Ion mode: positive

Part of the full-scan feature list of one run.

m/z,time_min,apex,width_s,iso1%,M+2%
494.293,11.53,1.8e1,7,-,-
1056.536,11.54,5.7e1,4,-,-
1057.517,11.54,3.1e1,4,-,-
1014.460,11.54,1.6e1,4,-,-
577.201,11.54,1.6e1,4,-,-
546.746,11.55,2.1e1,3,-,-
1077.403,11.55,1.8e1,4,-,-
637.160,11.55,1.6e1,4,-,-
543.739,11.56,2.3e1,5,-,-
1075.406,11.56,1.9e1,6,-,-
1082.420,11.56,1.3e1,5,-,-
497.278,11.57,7.4e1,10,-,-
412.182,11.57,3.8e1,3,-,-
243.202,11.57,3.7e1,2,-,-
423.244,11.57,2.0e1,8,-,-
610.196,11.57,1.9e1,4,-,-
544.243,11.58,3.9e1,8,70,-
309.194,11.58,2.8e1,5,-,-
534.297,11.58,2.1e1,5,-,-
530.218,11.58,2.0e1,3,-,-
141.961,11.59,2.8e1,7,-,-
617.187,11.59,1.8e1,6,-,-
571.202,11.59,4.3e1,4,47,-
540.258,11.59,2.2e1,3,-,-
243.198,11.60,3.0e1,4,-,-
635.144,11.60,2.8e1,5,-,-
279.224,11.60,2.4e1,3,-,-
141.969,11.61,3.2e1,4,-,-
115.968,11.61,2.0e1,12,-,-
570.209,11.61,1.9e1,5,-,-
568.186,11.62,5.7e1,3,-,-
511.223,11.62,4.5e1,3,-,-
570.196,11.62,2.4e1,5,-,-
269.166,11.62,2.3e1,6,-,-
580.241,11.64,5.5e1,8,-,-
262.219,11.64,3.2e1,8,-,-
561.229,11.64,2.2e1,5,-,-
515.292,11.64,4.2e1,10,-,-
635.160,11.64,3.1e1,5,-,-
546.316,11.65,4.9e1,2,-,-
619.234,11.66,6.4e1,11,-,-
113.016,11.69,1.6e1,3,-,-
128.955,11.69,2.6e1,9,-,-
112.019,11.70,8.3e1,48,-,-
184.984,11.71,3.4e1,12,-,-
620.242,11.71,2.0e1,7,-,-
332.313,11.71,1.9e1,4,-,-
650.164,11.72,2.1e1,4,-,-
335.135,11.73,2.6e1,4,-,-
158.003,11.73,2.2e1,6,-,-
130.969,11.73,1.8e1,11,-,-
143.961,11.74,2.7e1,20,-,-
140.994,11.74,1.7e1,6,-,-
186.982,11.74,1.5e1,6,-,-
186.953,11.75,3.2e1,4,-,-
101.076,11.75,1.6e1,7,-,-
141.962,11.76,3.8e1,8,-,-
158.965,11.79,4.8e1,5,-,-
454.267,11.79,4.4e1,6,-,-
113.968,11.79,4.3e1,41,-,-
523.257,11.79,4.0e1,8,-,-
139.990,11.80,4.4e1,15,-,-
520.305,11.81,2.0e1,3,-,-
141.966,11.82,4.7e1,5,-,-
974.436,11.82,1.6e1,2,-,-
112.521,11.82,1.4e1,2,-,-
115.967,11.84,1.9e1,7,-,-
186.949,11.85,1.7e1,7,-,-
455.183,11.86,4.0e1,4,-,-
261.209,11.86,3.8e1,4,-,-
486.108,11.86,1.5e1,6,-,-
336.241,11.87,5.9e1,3,-,-
487.123,11.88,1.6e1,4,-,-
491.119,11.88,1.6e1,5,-,-
507.234,11.90,3.3e1,8,-,-
113.019,11.90,2.0e1,21,-,-
455.192,11.91,5.3e1,10,-,-
489.228,11.92,5.9e1,8,-,-
471.228,11.92,2.7e1,9,-,-
415.194,11.93,4.5e1,6,-,-
279.228,11.94,1.4e1,3,-,-
112.518,11.97,1.6e1,15,-,-
110.023,11.98,2.5e1,15,-,-
331.273,11.98,1.7e1,8,-,-
677.320,11.99,1.9e1,8,-,-
159.965,11.99,1.5e1,6,-,-
184.978,12.00,2.7e1,5,-,-
128.951,12.01,1.6e1,10,-,-
380.308,12.02,2.5e1,7,-,-
424.336,12.02,1.6e1,4,-,-
339.273,12.02,1.4e1,7,-,-
313.236,12.02,3.8e1,4,-,-
445.282,12.02,2.9e1,7,-,-
401.267,12.03,5.5e1,7,-,-
357.248,12.04,5.6e1,3,-,-
396.309,12.04,2.0e1,4,35,-
111.522,12.05,2.7e1,6,-,-
111.524,12.06,3.1e1,21,-,-
158.004,12.06,2.5e1,15,-,-
139.992,12.07,4.8e1,9,-,-
